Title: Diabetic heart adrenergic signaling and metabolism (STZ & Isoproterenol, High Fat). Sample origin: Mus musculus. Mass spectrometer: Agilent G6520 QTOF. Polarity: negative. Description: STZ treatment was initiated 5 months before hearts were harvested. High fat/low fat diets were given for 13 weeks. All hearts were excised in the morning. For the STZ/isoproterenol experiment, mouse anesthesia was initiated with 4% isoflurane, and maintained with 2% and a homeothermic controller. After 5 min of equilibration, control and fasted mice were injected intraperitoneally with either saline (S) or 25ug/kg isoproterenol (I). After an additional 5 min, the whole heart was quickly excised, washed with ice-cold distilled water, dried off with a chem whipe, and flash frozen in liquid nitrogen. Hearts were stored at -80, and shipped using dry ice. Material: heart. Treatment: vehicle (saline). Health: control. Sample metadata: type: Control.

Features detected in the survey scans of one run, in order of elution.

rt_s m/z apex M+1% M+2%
1717 1185.697 3.2e3 71 69
1717 872.496 9.3e2 - -
1718 331.254 4.2e3 - -
1718 793.536 9.9e2 - -
1718 134.888 9.8e2 - -
1718 368.231 8.5e2 - -
1719 749.500 1.5e3 - -
1720 750.513 1.4e3 - -
1721 776.527 3.5e3 - -
1722 389.292 8.8e2 - -
1723 332.257 1.3e3 - -
1724 698.150 1.5e3 - -
1724 227.189 8.3e2 - -
1725 659.176 3.9e3 54 -
1725 793.530 9.1e2 - -
1725 846.489 8.0e2 - -
1726 592.342 1.7e3 - -
1726 289.049 9.0e2 - -
1726 275.094 7.9e2 - -
1727 593.346 1.1e3 - -
1727 336.882 1.1e3 - -
1727 289.044 9.6e2 - -
1727 422.216 8.2e2 - -
1728 256.225 1.2e3 - -
1730 938.970 1.1e3 - -
1730 846.479 1.0e3 - -
1730 227.192 8.9e2 - -
1731 709.202 2.0e3 - -
1731 661.177 1.3e3 - -
1731 853.248 8.5e2 70 -
1732 907.232 8.1e2 79 -
1733 711.201 1.1e3 - -
1735 673.229 1.6e3 58 42
1735 710.206 1.0e3 - -
1737 248.964 1.2e3 - -
1737 793.524 9.8e2 - -
1737 173.949 9.0e2 - -
1738 259.908 8.9e2 - -
1743 802.522 1.0e3 52 -
1743 789.962 7.9e2 - -
1744 593.345 1.1e3 - -
1744 138.932 8.5e2 - -
1744 700.474 8.1e2 - -
1745 784.468 1.0e3 - -
1745 872.506 9.3e2 - -
1746 777.498 9.1e2 - -
1746 890.525 8.0e2 - -
1747 265.136 1.0e3 - -
1747 282.238 8.5e2 - -
1751 825.572 9.2e2 - -
1754 248.960 1.3e3 - -
1756 289.045 1.1e3 - -
1757 336.884 9.5e2 - -
1758 959.943 1.4e3 - -
1758 846.477 1.2e3 - -
1758 289.049 8.5e2 - -
1759 380.960 1.0e3 - -
1763 763.725 9.6e2 - -
1765 282.241 8.4e2 - -
1766 821.444 8.9e2 - -
1767 116.956 1.2e3 - -
1767 890.522 8.2e2 - -
1768 257.912 1.2e3 - -
1769 846.473 1.5e3 - -
1770 872.520 1.1e3 - -
1771 248.960 1.1e3 - -
1772 391.270 9.5e2 - -
1773 329.273 2.7e3 33 -
1774 801.443 9.1e2 - -
1775 872.509 1.1e3 - -
1775 116.955 1.0e3 - -
1778 802.518 1.1e3 - -
1778 833.258 1.0e3 46 -
1779 285.087 1.0e3 - -
1780 247.038 9.6e2 - -
1780 847.478 8.7e2 - -
1780 777.495 8.2e2 - -
1781 233.034 9.2e2 - -
1782 644.481 1.1e3 - -
1782 802.519 1.1e3 - -
1783 248.963 1.3e3 - -
1785 866.549 1.4e3 - -
1785 389.292 1.3e3 - -
1786 146.020 9.0e2 - -
1787 796.282 1.2e3 36 -
1787 749.495 1.0e3 - -
1787 766.502 8.5e2 - -
1787 805.477 8.2e2 - -
1789 832.257 2.0e3 - -
1789 275.094 9.2e2 - -
1790 628.527 8.9e2 - -
1791 793.535 1.2e3 - -
1793 820.537 2.1e3 - -
1793 248.960 1.0e3 - -
1793 822.439 9.6e2 - -
1794 849.508 9.7e2 - -
1795 793.529 1.3e3 - -
1795 282.241 8.8e2 - -
1797 780.469 1.4e3 - -
1798 821.444 9.5e2 - -
1799 257.915 1.1e3 - -
1799 247.034 9.4e2 - -
1800 821.541 1.2e3 - -
1800 336.884 9.1e2 - -
1801 430.956 9.0e2 - -
1802 865.548 3.5e3 - -
1802 761.456 8.1e2 - -
1803 872.526 1.3e3 - -
1803 769.476 9.6e2 - -
1804 995.978 1.4e3 28 -
1804 838.507 9.6e2 - -
1806 331.253 1.6e3 - -
1806 289.047 9.8e2 - -
1808 791.518 2.3e3 - -
1808 766.514 9.7e2 - -
1809 787.482 8.7e2 - -
1810 784.461 1.4e3 - -
1811 802.509 1.1e3 - -
1811 479.159 9.3e2 - -
1811 284.254 8.1e2 - -
1813 673.452 8.5e2 - -
1813 309.209 8.0e2 - -
1814 465.108 1.4e3 - -
1814 838.517 1.1e3 - -
1814 603.935 1.1e3 - -
1814 208.060 8.6e2 - -
1815 777.445 1.0e3 - -
1815 407.144 8.5e2 - -
1816 791.526 2.3e3 - -
1816 259.911 8.0e2 - -
1819 846.489 1.6e3 - -
1819 670.494 1.0e3 37 -
1819 194.928 7.9e2 - -
1819 889.542 4.5e3 - -
1819 227.190 1.0e3 - -
1820 600.214 1.4e3 - -
1821 247.039 9.5e2 - -
1821 801.444 9.2e2 - -
1822 779.461 2.6e3 50 -
1822 327.219 1.9e3 - -
1822 233.031 8.2e2 - -
1823 208.061 9.0e2 - -
1825 817.554 9.1e2 - -
1826 847.492 1.0e3 - -
1827 289.046 1.1e3 - -
1827 805.468 8.2e2 - -
1829 802.516 1.0e3 - -
1829 723.483 8.6e2 - -
1829 889.223 8.0e2 - -
1830 832.552 4.1e3 - -
1831 136.929 1.1e3 - -
1832 769.485 1.1e3 - -
1833 846.494 1.4e3 - -
1833 285.086 1.2e3 - -
1833 592.845 9.3e2 58 -
1834 890.536 1.8e3 - -
1836 247.034 9.4e2 - -
1836 777.453 9.4e2 - -
1836 766.509 7.9e2 - -
1837 897.567 2.0e3 - -
1837 284.256 8.6e2 - -
1838 603.940 1.3e3 - -
1838 198.945 1.0e3 - -
1838 991.921 8.5e2 - -
1840 928.522 7.9e2 - -
1841 248.961 1.2e3 - -
1842 275.096 8.6e2 - -
1842 847.506 8.4e2 - -
1843 285.089 1.2e3 - -
1844 802.520 1.1e3 55 -
1844 233.034 9.4e2 - -
1844 828.517 8.7e2 - -
1845 838.521 1.1e3 - -
1845 247.039 1.0e3 - -
1846 801.448 8.2e2 - -
1849 833.555 2.2e3 - -
1850 780.477 1.5e3 - -
1850 770.499 1.3e3 - -
1850 802.509 9.9e2 - -
1851 479.157 1.0e3 - -
1851 805.474 9.8e2 - -
1852 407.141 1.3e3 - -
1852 593.340 9.5e2 - -
1853 769.490 1.4e3 - -
1853 247.037 7.9e2 - -
1854 900.540 2.4e3 37 -
1856 256.225 1.3e3 - -
1856 248.962 1.1e3 - -
1856 706.453 8.1e2 - -
1857 112.045 1.1e3 - -
1858 248.963 1.1e3 - -
1858 257.913 1.1e3 - -
1858 285.086 1.0e3 - -
1859 232.912 9.5e2 - -
1859 817.552 9.0e2 - -
1861 777.448 8.9e2 - -
1862 899.537 4.1e3 - -
1864 289.046 9.7e2 - -
1865 834.528 9.6e2 - -
1866 814.514 1.3e3 - -
1867 792.542 4.3e3 - -
1867 733.521 8.3e2 - -
1868 726.515 8.0e2 - -
1869 787.504 3.9e3 - -
1870 465.106 1.2e3 - -
1871 780.488 9.6e2 - -
1873 732.520 1.4e3 - -
1873 805.462 1.1e3 - -
1873 778.506 8.1e2 - -
1874 711.916 1.0e3 - -
1874 830.477 9.0e2 - -
1874 802.520 8.4e2 57 -
1876 146.020 9.5e2 - -
1877 1121.983 9.6e2 - -
1878 253.205 9.7e2 - -
1880 848.517 3.1e3 50 -
1881 227.189 9.3e2 - -
1883 780.502 8.2e2 - -
1883 391.269 8.1e2 - -
1884 833.550 1.1e3 - -
1884 825.520 9.0e2 - -
1885 674.463 1.6e3 - -
1885 744.527 1.1e3 - -
1887 768.505 3.8e3 - -
1887 850.521 8.1e2 - -
1888 701.483 8.4e2 - -
1891 793.546 2.5e3 - -
1891 834.516 9.7e2 - -
1891 778.513 9.2e2 - -
1892 723.475 1.1e3 55 -
1893 824.517 1.7e3 - -
1893 275.092 8.3e2 - -
1894 673.458 3.0e3 - -
1894 329.234 8.5e2 - -
1895 733.514 8.3e2 - -
1896 914.555 8.7e2 - -
1896 253.208 8.5e2 - -
1897 247.035 9.9e2 - -
1899 699.474 3.5e3 - -
1899 732.510 1.8e3 - -
1899 1024.333 1.2e3 - -
1901 275.094 8.4e2 - -
1902 770.507 1.9e3 37 -
1902 600.213 1.4e3 - -
1902 873.557 8.7e2 - -
1904 406.142 2.5e3 - -
1905 232.913 8.2e2 - -
1906 1026.328 8.0e2 48 -
1907 913.549 1.5e3 - -
1907 1023.329 1.3e3 - -
1907 834.514 8.1e2 - -
1908 809.554 1.1e3 - -
1908 233.034 8.7e2 - -
1909 769.506 2.0e3 - -
1909 1025.331 1.1e3 - -
1909 208.062 1.0e3 - -
1909 282.240 9.8e2 - -
1910 695.439 1.0e3 50 -
1910 875.539 8.6e2 71 -
1911 700.481 2.1e3 - -
1911 248.962 1.3e3 - -
1912 797.522 1.6e3 - -
1913 828.966 8.6e2 - -
1913 702.479 8.5e2 - -
1913 810.520 8.0e2 - -
1915 479.157 9.0e2 - -
1919 804.444 2.1e3 - -
1921 227.191 8.6e2 - -
1922 796.523 3.8e3 - -
1922 866.541 1.1e3 49 -
1922 751.499 8.1e2 53 -
1923 247.034 1.1e3 - -
1925 592.846 8.6e2 - -
1926 138.933 9.4e2 - -
1927 247.039 9.1e2 - -
1928 728.512 8.5e2 - -
1929 407.140 9.7e2 - -
1929 733.511 8.1e2 - -
1930 232.991 9.3e2 - -
1931 805.455 1.3e3 - -
1931 146.020 1.1e3 - -
1932 744.527 1.2e3 - -
1932 233.033 1.0e3 - -
1932 873.558 8.2e2 - -
1933 289.045 8.7e2 - -
1933 479.159 8.0e2 - -
1934 289.049 9.2e2 - -
1935 766.505 2.2e3 - -
1936 253.206 1.4e3 - -
1939 285.086 1.4e3 - -
1940 759.543 1.4e3 - -
1941 804.451 1.9e3 - -
1941 959.938 1.3e3 - -
1942 285.210 9.3e2 - -
1943 758.542 2.5e3 - -
1943 732.500 1.4e3 - -
1943 841.548 8.4e2 - -
1944 819.562 3.4e3 - -
1944 726.516 1.6e3 - -
1944 789.506 1.3e3 - -
1946 830.466 1.7e3 - -
1946 849.537 9.2e2 - -
1949 289.045 9.7e2 - -
1949 271.088 8.2e2 - -
1950 675.471 9.1e2 - -
1951 755.471 1.1e3 - -
1951 873.560 8.7e2 - -
1951 841.542 8.2e2 - -
1952 848.538 1.7e3 - -
1952 600.209 1.0e3 - -
1953 834.511 8.3e2 - -
1954 716.489 1.4e3 - -
1954 303.219 1.3e3 - -
1954 831.463 9.9e2 - -
1955 248.964 1.2e3 - -
1955 805.455 8.9e2 - -
1956 479.157 8.7e2 - -
1957 812.515 4.2e3 50 -
1957 282.240 8.6e2 - -
1958 702.479 9.7e2 - -
1958 232.992 8.2e2 - -
1958 798.503 8.0e2 - -
1962 257.912 9.5e2 - -
1963 603.939 9.9e2 - -
1965 741.500 4.0e3 - -
1966 834.509 9.0e2 - -
1966 282.237 8.8e2 - -
1968 442.116 1.1e3 - -
1969 116.956 1.2e3 - -
1969 780.523 8.6e2 - -
1970 695.440 1.1e3 - -
1971 742.504 1.3e3 - -
1971 824.519 8.6e2 - -
1972 798.504 1.1e3 - -
1972 807.472 8.4e2 - -
1973 592.545 2.8e3 - -
1973 465.112 1.3e3 - -
1973 442.118 1.1e3 - -
1974 728.505 1.3e3 - -
1974 762.482 8.8e2 - -
1976 329.236 1.7e3 - -
1976 675.480 1.0e3 - -
1976 316.866 8.3e2 - -
1977 745.465 1.1e3 - -
1977 802.522 1.1e3 - -
1977 247.038 9.8e2 - -
1978 479.158 1.0e3 - -
1979 808.550 2.3e3 58 -
1979 701.475 1.5e3 57 54
1979 841.547 1.2e3 - -
1981 779.506 1.0e3 79 -
1981 679.472 9.0e2 - -
1982 637.186 9.0e2 42 -
1983 755.463 1.2e3 - -
1984 675.488 1.2e3 - -
1984 232.991 1.1e3 - -
1985 732.483 1.1e3 - -
1986 886.522 1.4e3 - -
1986 802.516 1.1e3 - -
1986 798.507 9.1e2 - -
1986 849.549 8.6e2 - -
1987 872.560 3.3e3 - -
1987 784.553 1.6e3 - -
1987 593.549 1.4e3 - -
1988 897.575 2.1e3 - -
1988 769.517 8.4e2 - -
1988 842.544 8.0e2 - -
1989 745.471 9.0e2 - -
1990 465.107 1.1e3 - -
1990 636.189 7.9e2 - -
1991 728.512 9.2e2 - -
1993 759.514 8.6e2 - -
1994 885.520 2.4e3 - -
1994 873.568 1.3e3 - -
1994 331.252 1.1e3 - -
1994 789.500 8.5e2 - -
1995 840.538 1.9e3 - -
1995 442.120 1.1e3 - -
1995 289.048 8.9e2 - -
1995 817.553 8.7e2 - -
1995 779.517 8.4e2 - -
1995 618.555 8.0e2 - -
1997 612.490 1.0e3 - -
1997 834.518 8.7e2 - -
1997 465.117 8.4e2 - -
1999 750.505 3.3e3 - -
2000 839.529 8.6e2 - -
2001 282.239 8.9e2 - -
2001 752.512 8.3e2 - -
2002 806.479 1.1e3 - -
2002 208.060 9.8e2 - -
2002 465.110 9.4e2 - -
2004 652.562 9.2e2 - -
2005 600.214 1.2e3 - -
2006 751.502 1.2e3 - -
2006 754.500 1.2e3 - -
2006 465.116 9.8e2 - -
2006 842.533 9.0e2 - -
2007 120.031 9.3e2 - -
2007 711.912 9.0e2 - -
